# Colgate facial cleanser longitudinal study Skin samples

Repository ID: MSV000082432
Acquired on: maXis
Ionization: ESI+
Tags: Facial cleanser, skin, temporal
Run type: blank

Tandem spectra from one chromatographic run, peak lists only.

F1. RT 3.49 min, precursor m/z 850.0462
mz;height
169.074;0.04
181.055;0.04
203.101;0.04
216.953;0.03
232.078;0.04
249.898;0.03
299.936;0.03
317.941;0.04
321.051;0.04
328.101;0.05
348.970;0.04
369.065;0.03
391.990;0.05
405.008;0.04
409.222;0.05
419.152;0.03
429.972;0.05
431.954;0.03
451.958;0.04
471.958;0.04
505.164;0.04
506.157;0.04
516.048;0.05
518.107;0.04
524.941;0.04
543.959;0.08
545.966;0.05
555.309;0.04
563.963;0.04
663.218;0.03
672.175;0.04
675.997;0.15
695.999;0.04
808.005;1.00
809.002;0.06
850.044;0.32

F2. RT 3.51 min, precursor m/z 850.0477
mz;height
167.070;0.10
210.135;0.07
221.150;0.06
239.075;0.06
240.200;0.06
257.933;0.09
269.051;0.06
297.138;0.07
299.092;0.08
319.103;0.06
319.930;0.11
328.991;0.06
338.208;0.07
339.937;0.08
357.147;0.07
366.187;0.06
368.200;0.06
369.945;0.07
406.102;0.07
410.264;0.07
411.925;0.08
412.970;0.07
419.164;0.05
431.953;0.07
434.233;0.09
452.940;0.09
455.131;0.05
583.976;0.09
636.011;0.07
675.981;0.08
728.082;0.06
807.996;1.00
808.977;0.07
847.302;0.06
847.349;0.06
850.056;0.34

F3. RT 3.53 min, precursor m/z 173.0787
mz;height
95.089;0.15
99.006;0.17
109.103;0.15
113.983;0.07
131.036;0.14
141.989;0.10
155.006;0.10
155.107;0.11
165.013;0.14
173.081;1.00

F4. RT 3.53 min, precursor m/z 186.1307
mz;height
94.034;0.15
100.081;0.20
109.064;0.19
120.045;0.14
121.102;0.05
141.090;0.22
163.115;0.54
169.083;0.15
171.104;0.10
181.126;0.29
186.131;1.00

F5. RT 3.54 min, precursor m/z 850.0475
mz;height
135.039;0.08
158.988;0.07
175.986;0.08
209.975;0.08
227.928;0.07
236.955;0.09
248.917;0.06
256.963;0.09
261.077;0.06
271.059;0.08
297.927;0.11
299.930;0.08
309.105;0.06
313.106;0.07
331.111;0.06
339.943;0.06
365.156;0.09
389.944;0.08
398.158;0.06
405.189;0.05
408.990;0.08
431.951;0.05
452.935;0.05
465.122;0.06
471.952;0.16
475.956;0.05
567.273;0.06
647.225;0.07
675.975;0.10
676.169;0.06
678.003;0.06
698.954;0.10
807.997;1.00
809.024;0.27
810.004;0.09
850.059;0.44

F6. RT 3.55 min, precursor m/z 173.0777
mz;height
100.944;0.12
116.037;0.12
119.091;0.15
131.033;0.06
155.106;0.15
156.037;0.04
173.078;1.00

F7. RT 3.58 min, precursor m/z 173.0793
mz;height
83.976;0.11
95.089;0.18
112.993;0.06
129.058;0.12
148.984;0.13
150.160;0.04
155.023;0.08
157.139;0.05
167.963;0.07
173.078;1.00

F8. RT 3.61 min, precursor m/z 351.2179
mz;height
121.098;0.24
122.053;0.27
125.060;0.23
151.170;0.13
168.114;0.27
185.134;0.31
190.130;0.21
246.154;0.26
247.116;0.29
252.177;0.20
261.159;0.32
284.174;0.23
297.920;0.27
316.194;0.28
325.059;0.22
349.168;0.17
349.197;1.00
349.310;0.16

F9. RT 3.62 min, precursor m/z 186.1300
mz;height
75.043;0.23
85.025;0.18
95.017;0.14
100.077;0.20
126.979;0.13
128.982;0.13
139.109;0.14
145.112;0.18
146.109;0.05
163.112;0.49
164.117;0.28
165.111;0.17
181.125;0.56
186.130;1.00

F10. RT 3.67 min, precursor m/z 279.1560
mz;height
99.138;0.05
107.069;0.47
140.083;0.14
149.022;0.17
154.088;0.15
157.048;0.13
159.974;0.14
173.043;1.00
174.045;0.17
179.069;0.15
193.925;0.16
197.149;0.11
201.092;0.09
212.097;0.15
213.036;0.09
223.079;0.11
234.941;0.04
237.056;0.10
238.938;0.09
243.265;0.04
263.162;0.15
277.182;0.09
279.160;0.21

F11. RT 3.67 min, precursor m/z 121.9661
mz;height
121.966;1.00
122.021;0.18
122.060;0.17

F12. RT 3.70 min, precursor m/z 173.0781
mz;height
130.052;0.16
132.038;0.23
173.079;1.00

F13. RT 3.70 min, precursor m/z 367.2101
mz;height
99.048;0.63
127.073;0.14
141.089;0.26
149.995;0.09
151.027;0.24
165.085;0.53
175.078;0.25
175.134;0.31
176.140;0.28
183.100;0.54
190.006;0.25
201.134;0.26
205.068;0.18
213.133;0.22
223.131;0.06
223.175;0.32
233.152;0.38
234.180;0.17
251.126;0.25
253.179;0.33
282.195;0.19
297.888;0.23
305.111;0.27
311.181;0.25
327.126;0.13
331.155;0.22
331.198;0.33
335.189;0.23
349.211;0.20
350.180;0.24
365.139;0.49
365.190;1.00
367.206;0.55

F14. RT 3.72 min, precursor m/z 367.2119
mz;height
95.050;0.21
95.085;0.22
117.099;0.27
119.081;0.20
137.101;0.16
169.079;0.17
175.128;0.33
183.098;0.43
211.006;0.17
211.131;0.22
213.059;0.17
228.131;0.18
243.129;0.18
247.130;0.25
249.102;0.16
249.152;0.24
253.161;0.16
263.107;0.15
265.102;0.27
266.135;0.13
267.151;0.20
276.142;0.22
281.105;0.21
285.033;0.17
292.124;0.13
298.048;0.18
303.165;0.24
309.216;0.14
313.184;0.17
313.219;0.24
315.150;0.18
347.192;0.17
349.243;0.25
365.124;0.66
365.197;0.37
367.207;1.00

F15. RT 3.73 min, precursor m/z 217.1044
mz;height
99.037;0.23
115.053;0.09
155.074;0.21
157.084;0.21
177.987;0.14
183.096;0.05
193.988;0.15
199.093;0.12
199.134;0.16
200.088;0.07
215.259;0.11
217.107;1.00

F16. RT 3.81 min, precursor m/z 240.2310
mz;height
95.088;0.28
97.103;0.21
103.073;0.12
107.088;0.15
131.032;0.57
132.034;0.22
187.026;0.14
199.208;0.04
199.231;0.07
201.023;0.10
201.184;0.12
203.139;0.12
205.073;0.15
211.064;0.03
212.132;0.10
221.096;0.13
223.118;0.22
240.232;1.00

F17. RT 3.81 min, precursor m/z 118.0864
mz;height
97.992;0.16
118.086;1.00

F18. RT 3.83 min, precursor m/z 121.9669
mz;height
93.071;0.21
103.959;0.10
113.959;0.11
121.965;1.00

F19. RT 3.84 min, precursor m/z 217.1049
mz;height
91.974;0.05
114.097;0.18
130.927;0.05
141.050;0.17
173.083;0.13
183.095;0.21
200.132;0.11
215.122;0.12
217.105;1.00

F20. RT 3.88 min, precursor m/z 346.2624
mz;height
95.085;0.18
101.062;0.18
106.040;0.15
109.098;0.20
127.077;0.31
151.108;0.14
163.072;0.23
185.160;0.12
189.126;0.21
199.151;0.21
205.067;0.14
210.155;0.12
232.052;0.15
232.181;0.15
233.042;0.11
281.036;0.13
283.175;0.17
291.199;0.14
293.211;0.48
294.210;0.09
299.177;0.09
303.179;0.14
311.188;0.10
311.223;1.00
312.239;0.11
313.197;0.07
325.218;0.13
326.204;0.25
327.112;0.13
330.209;0.10
331.322;0.08

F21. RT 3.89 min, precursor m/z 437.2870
mz;height
109.062;0.16
117.055;0.19
137.099;0.12
149.020;0.15
167.106;0.13
180.068;0.09
185.114;0.07
192.114;0.10
209.079;0.09
213.112;0.12
223.095;0.16
251.157;0.13
253.211;0.15
287.077;0.08
287.943;0.10
317.204;0.13
330.085;0.13
337.089;0.09
339.068;0.07
344.124;0.08
347.214;0.08
354.018;0.13
366.178;0.13
382.178;0.07
385.194;0.10
385.218;0.11
393.213;0.18
403.218;0.14
405.230;0.08
417.261;0.07
418.128;0.09
419.271;0.12
420.272;0.12
435.227;0.20
435.277;0.49
437.291;1.00

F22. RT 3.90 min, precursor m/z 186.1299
mz;height
90.946;0.03
93.064;0.12
109.909;0.05
114.004;0.12
114.972;0.15
127.090;0.20
128.080;0.12
143.031;0.13
163.115;1.00
163.966;0.15
164.020;0.19
164.114;0.32
164.149;0.07
167.114;0.26
168.066;0.13
169.089;0.15
169.124;0.35
172.024;0.07
180.014;0.17
181.123;0.19

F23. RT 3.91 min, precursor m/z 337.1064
mz;height
139.077;0.14
171.062;0.17
211.155;0.21
215.117;0.18
258.037;0.17
261.094;0.16
277.182;0.28
279.160;0.18
285.184;0.16
299.141;0.11
312.890;0.29
317.199;0.08
319.113;0.23
331.212;0.15
335.177;0.12
335.218;1.00

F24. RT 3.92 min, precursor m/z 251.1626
mz;height
83.050;0.07
134.075;0.06
163.000;0.04
163.145;0.01
169.116;0.04
170.090;0.04
187.151;0.05
194.943;0.07
217.195;0.04
235.209;0.05
251.161;1.00

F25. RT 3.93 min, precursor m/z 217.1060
mz;height
114.967;0.13
155.068;0.11
181.082;0.15
183.103;0.17
190.129;0.18
193.988;0.12
217.107;1.00

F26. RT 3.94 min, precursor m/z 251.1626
mz;height
101.063;0.04
107.083;0.03
111.982;0.05
121.099;0.06
145.117;0.04
164.159;0.06
167.074;0.04
167.139;0.05
173.087;0.04
175.048;0.04
187.150;0.05
210.217;0.07
211.133;0.06
215.160;0.06
216.135;0.05
217.206;0.04
232.214;0.01
233.150;0.10
235.132;0.09
235.183;0.02
251.161;1.00

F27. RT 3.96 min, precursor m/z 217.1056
mz;height
131.977;0.04
143.110;0.14
185.075;0.12
188.000;0.12
188.965;0.07
197.078;0.10
199.093;0.18
201.112;0.12
202.105;0.03
217.107;1.00

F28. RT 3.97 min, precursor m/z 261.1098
mz;height
98.975;0.10
107.070;0.12
135.082;0.05
165.126;0.08
175.078;0.04
183.119;0.06
185.153;0.08
189.125;0.10
190.127;0.10
192.184;0.03
197.191;0.07
203.061;0.06
207.136;0.05
221.049;0.06
226.119;0.07
227.172;0.05
243.156;0.08
261.109;1.00

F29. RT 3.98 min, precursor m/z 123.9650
mz;height
107.068;0.22
123.965;1.00

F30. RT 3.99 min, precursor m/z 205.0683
mz;height
81.030;0.11
93.069;0.05
99.007;1.00
117.018;0.05
125.098;0.16
137.064;0.07
143.104;0.05
166.021;0.05
171.109;0.04
175.022;0.47
187.137;0.04
188.075;0.05
188.137;0.05
189.137;0.06
189.154;0.04
205.067;0.60

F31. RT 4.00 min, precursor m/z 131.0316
mz;height
121.963;0.13
131.031;1.00

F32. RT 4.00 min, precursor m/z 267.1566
mz;height
111.044;0.25
114.089;0.19
122.052;0.27
125.092;0.22
151.038;0.20
157.101;0.27
159.094;0.04
167.109;0.19
177.126;0.39
181.015;0.16
195.131;0.07
231.158;0.16
235.050;0.21
251.157;0.05
267.153;1.00

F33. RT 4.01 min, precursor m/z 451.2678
mz;height
139.071;0.13
162.102;0.10
177.089;0.09
179.108;0.08
193.123;0.06
197.088;0.09
213.111;0.15
223.118;0.11
231.118;0.07
236.043;0.13
245.127;0.09
249.192;0.18
265.101;0.11
271.088;0.07
290.891;0.09
291.171;0.14
301.108;0.09
303.094;0.09
303.123;0.10
320.183;0.11
335.169;0.12
336.192;0.12
347.182;0.08
353.202;0.12
391.211;0.06
397.219;0.08
405.250;0.07
409.225;0.07
413.225;0.10
414.200;0.11
433.305;0.07
434.298;0.10
435.261;0.13
435.288;0.12
449.255;0.28
451.264;1.00

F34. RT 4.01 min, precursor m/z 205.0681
mz;height
81.030;0.17
99.006;1.00
101.065;0.08
108.090;0.10
146.974;0.05
147.041;0.05
157.043;0.13
163.076;0.03
169.084;0.06
171.065;0.03
175.019;0.32
176.016;0.08
205.068;0.80

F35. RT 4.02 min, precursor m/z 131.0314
mz;height
102.088;0.18
121.971;0.08
131.030;1.00

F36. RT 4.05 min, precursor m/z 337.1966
mz;height
172.088;0.11
173.153;0.09
238.034;0.11
257.152;0.04
259.068;0.09
272.876;0.07
286.217;0.10
321.142;0.05
321.203;0.09
333.211;0.10
335.187;0.15
335.214;0.11
337.194;1.00

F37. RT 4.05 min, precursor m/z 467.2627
mz;height
131.085;0.11
135.045;0.14
167.076;0.20
167.108;0.08
173.096;0.09
191.104;0.09
195.110;0.11
199.131;0.09
201.071;0.09
211.955;0.14
221.154;0.14
222.117;0.10
227.121;0.10
227.149;0.16
231.104;0.09
237.104;0.13
239.144;0.14
249.111;0.10
251.127;0.60
252.136;0.16
255.213;0.09
263.069;0.09
273.075;0.10
289.987;0.11
291.051;0.15
291.150;0.08
294.145;0.10
309.171;0.09
421.247;0.08
424.191;0.09
441.271;0.11
449.298;0.10
449.333;0.11
465.232;0.09
465.268;0.21
467.262;1.00

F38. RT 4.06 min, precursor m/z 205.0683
mz;height
81.031;0.06
99.005;1.00
109.101;0.06
117.011;0.08
128.984;0.05
145.099;0.11
157.047;0.09
169.125;0.07
175.025;0.22
176.017;0.04
177.075;0.15
177.129;0.06
180.040;0.05
187.130;0.08
205.067;0.43

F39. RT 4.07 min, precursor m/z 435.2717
mz;height
159.044;0.12
173.076;0.10
175.112;0.13
189.109;0.12
191.150;0.08
193.117;0.06
206.112;0.13
206.945;0.14
209.083;0.07
213.109;0.11
217.074;0.14
228.131;0.09
231.122;0.46
233.114;0.08
234.085;0.13
237.147;0.07
245.134;0.25
261.112;0.10
263.138;0.09
285.216;0.07
285.243;0.12
321.123;0.07
335.181;0.11
342.013;0.09
345.187;0.08
363.204;0.09
379.276;0.09
380.247;0.11
381.230;0.09
383.204;0.10
383.246;0.13
401.211;0.25
415.237;0.16
418.265;0.07
419.212;0.07
435.277;1.00

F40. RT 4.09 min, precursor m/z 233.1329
mz;height
91.053;0.05
105.070;0.40
132.964;0.13
156.085;0.17
158.962;0.17
161.040;0.05
185.144;0.35
191.083;0.20
192.010;0.20
203.090;0.22
203.976;0.18
204.085;0.25
205.096;0.18
218.109;0.14
233.130;1.00
